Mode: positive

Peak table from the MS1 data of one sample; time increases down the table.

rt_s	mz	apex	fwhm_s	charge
351	141.966	6.1e1	16	-
351	100.510	1.8e1	4	-
351	113.967	8.1e1	50	-
352	184.994	1.0e1	4	-
353	1478.712	1.3e1	5	-
354	237.956	2.7e1	3	-
354	110.022	2.1e1	6	-
356	1294.827	1.2e1	6	-
356	117.957	1.1e1	7	-
356	171.996	1.4e1	4	-
357	1137.413	5.0e1	5	-
357	182.992	2.0e1	3	-
358	128.956	7.2e1	10	-
358	143.965	1.7e1	3	-
358	1142.015	9.9e0	3	-
359	186.966	5.0e1	13	-
359	169.981	2.2e1	9	-
360	100.509	1.5e1	3	-
361	1209.235	1.0e1	5	-
362	111.983	2.9e1	4	-
362	110.017	2.0e1	8	-
362	699.196	7.3e1	3	-
362	149.958	2.1e1	5	-
363	184.979	1.2e1	6	-
365	110.022	2.6e1	8	-
365	159.965	1.7e1	9	-
365	711.176	1.2e1	4	-
366	186.964	5.5e1	13	-
366	100.506	1.4e1	8	-
367	689.219	9.2e1	4	1
367	145.943	1.6e1	5	-
367	139.029	6.1e0	5	-
367	112.013	3.9e1	7	-
367	110.521	5.1e0	5	-
368	1469.277	1.4e1	6	-
369	129.951	4.1e0	4	-
370	141.963	5.8e1	17	-
370	112.018	3.4e1	4	-
370	111.517	1.1e1	9	-
370	145.940	2.8e1	2	-
